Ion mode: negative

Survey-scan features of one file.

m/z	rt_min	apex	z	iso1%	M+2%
452.745	18.43	4.1e0	-	-	-
134.990	18.44	1.4e1	-	-	-
136.909	18.44	8.1e0	-	-	-
158.899	18.44	4.2e0	-	-	-
173.867	18.45	3.3e1	-	-	-
420.781	18.45	1.4e1	-	-	-
115.922	18.45	9.1e0	-	-	-
245.811	18.45	4.1e0	-	-	-
157.928	18.45	4.1e0	-	-	-
566.699	18.45	4.1e0	-	-	-
174.879	18.46	1.7e1	-	-	-
116.926	18.47	1.3e1	-	-	-
134.870	18.47	9.1e0	-	-	-
104.925	18.48	7.1e0	-	-	-
162.894	18.48	1.2e1	-	-	-
128.927	18.49	5.1e0	-	-	-
262.859	18.50	1.8e1	-	-	-
352.849	18.50	1.1e1	-	-	-
278.848	18.50	6.1e0	-	-	-
190.923	18.51	3.7e1	-	-	-
334.793	18.51	1.1e1	-	-	-
105.933	18.51	8.1e0	-	-	-
130.889	18.51	5.1e0	-	-	-
512.674	18.52	5.1e0	-	-	-
615.698	18.54	6.1e0	-	-	-
330.821	18.54	4.4e0	-	-	-
190.926	18.55	3.0e1	-	-	-
134.866	18.56	1.4e1	-	-	-
423.778	18.56	4.1e0	-	-	-
364.803	18.57	7.2e0	-	-	-
178.979	18.57	6.1e0	-	-	-
134.990	18.57	5.6e0	-	-	-
129.879	18.58	9.1e0	-	-	-
145.934	18.59	1.5e1	-	-	-
117.933	18.59	8.1e0	-	-	-
162.981	18.59	8.9e0	-	-	-
229.011	18.60	6.1e0	-	-	-
183.013	18.62	1.5e1	-	-	-
130.893	18.62	5.1e0	-	-	-
134.985	18.63	1.0e1	-	-	-
152.891	18.64	1.7e1	-	-	-
136.914	18.64	5.1e0	-	-	-
144.894	18.65	6.1e0	-	-	-
307.852	18.66	1.5e1	-	-	-
162.893	18.66	1.3e1	-	-	-
269.817	18.66	6.1e0	-	-	-
134.863	18.67	1.2e1	-	-	-
136.865	18.67	5.1e0	-	-	-
206.909	18.67	5.1e0	-	-	-
116.928	18.69	1.5e1	-	-	-
164.886	18.70	4.1e0	-	-	-
140.894	18.70	4.1e0	-	-	-
685.631	18.70	4.1e0	-	-	-
420.785	18.71	6.8e0	-	-	-
146.887	18.71	6.1e0	-	-	-
100.930	18.71	6.0e0	-	-	-
145.933	18.72	1.1e1	-	-	-
103.918	18.73	1.7e1	-	-	-
105.929	18.73	4.1e0	-	-	-
234.901	18.74	4.1e0	-	-	-
469.775	18.75	6.1e0	-	-	-
206.973	18.76	1.6e1	-	-	-
132.867	18.76	7.8e0	-	-	-
101.937	18.76	5.1e0	-	-	-
344.861	18.76	5.1e0	-	-	-
145.928	18.77	1.1e1	-	-	-
134.984	18.77	8.6e0	-	-	-
118.996	18.77	5.1e0	-	-	-
136.905	18.77	5.1e0	-	-	-
611.139	18.79	4.1e0	-	-	-
103.922	18.82	1.0e1	-	-	-
132.872	18.82	7.3e0	-	-	-
160.890	18.83	8.8e0	-	-	-
118.992	18.84	1.1e1	-	-	-
150.912	18.86	9.1e0	-	-	-
180.903	18.86	7.6e0	-	-	-
134.871	18.87	8.1e0	-	-	-
570.711	18.87	4.1e0	-	-	-
173.873	18.88	2.0e1	-	-	-
117.931	18.88	5.1e0	-	-	-
116.930	18.90	1.2e1	-	-	-
132.869	18.90	6.1e0	-	-	-
144.900	18.90	5.1e0	-	-	-
218.870	18.91	1.3e1	-	-	-
164.895	18.91	7.1e0	-	-	-
115.916	18.91	5.1e0	-	-	-
172.861	18.92	6.1e0	-	-	-
134.989	18.93	7.1e0	-	-	-
183.013	18.94	1.5e1	-	-	-
218.863	18.94	1.2e1	-	-	-
160.894	18.98	1.1e1	-	-	-
261.870	18.98	4.1e0	-	-	-
210.951	18.98	4.1e0	-	-	-
134.865	18.99	7.1e0	-	-	-
307.857	19.00	1.6e1	-	-	-
145.931	19.00	9.7e0	-	-	-
174.875	19.01	1.1e1	-	-	-
136.916	19.01	5.1e0	-	-	-
183.016	19.02	2.0e1	-	-	-
105.937	19.03	7.1e0	-	-	-
134.986	19.04	1.1e1	-	-	-
578.709	19.04	4.1e0	-	-	-
103.918	19.05	1.3e1	-	-	-
352.861	19.05	1.0e1	-	-	-
469.786	19.05	6.1e0	-	-	-
134.871	19.06	8.1e0	-	-	-
173.872	19.07	2.2e1	-	-	-
146.936	19.08	2.2e1	-	-	-
294.835	19.08	4.1e0	-	-	-
217.862	19.09	1.8e1	-	-	-
162.984	19.09	1.3e1	-	-	-
387.801	19.09	5.1e0	-	-	-
207.916	19.09	5.1e0	-	-	-
118.989	19.10	5.1e0	-	-	-
162.887	19.11	1.3e1	-	-	-
116.931	19.16	1.0e1	-	-	-
101.945	19.18	5.6e0	-	-	-
162.986	19.19	6.8e0	-	-	-
218.860	19.22	1.2e1	-	-	-
206.922	19.23	4.1e0	-	-	-
146.934	19.24	1.5e1	-	-	-
570.696	19.24	4.1e0	-	-	-
116.926	19.25	1.3e1	-	-	-
145.934	19.25	5.5e0	-	-	-
162.982	19.27	9.8e0	-	-	-
150.916	19.30	6.9e0	-	-	-
132.861	19.30	5.1e0	-	-	-
136.911	19.31	4.1e0	-	-	-
103.922	19.31	1.3e1	-	-	-
103.916	19.32	1.1e1	-	-	-
178.982	19.32	1.0e1	-	-	-
160.888	19.32	9.7e0	-	-	-
105.933	19.32	7.1e0	-	-	-
114.945	19.32	5.0e0	-	-	-
183.012	19.33	2.1e1	-	-	-
336.806	19.33	5.9e0	-	-	-
156.895	19.34	7.1e0	-	-	-
132.866	19.34	6.1e0	-	-	-
134.984	19.36	1.4e1	-	-	-
158.894	19.36	6.1e0	-	-	-
136.873	19.36	5.1e0	-	-	-
197.897	19.36	4.1e0	-	-	-
173.872	19.37	2.2e1	-	-	-
118.990	19.38	7.9e0	-	-	-
352.850	19.40	8.1e0	-	-	-
156.889	19.40	6.2e0	-	-	-
146.932	19.41	1.5e1	-	-	-
114.947	19.41	4.1e0	-	-	-
145.931	19.41	7.1e0	-	-	-
206.971	19.42	2.0e1	-	-	-
112.981	19.43	4.3e0	-	-	-
136.860	19.46	6.1e0	-	-	-
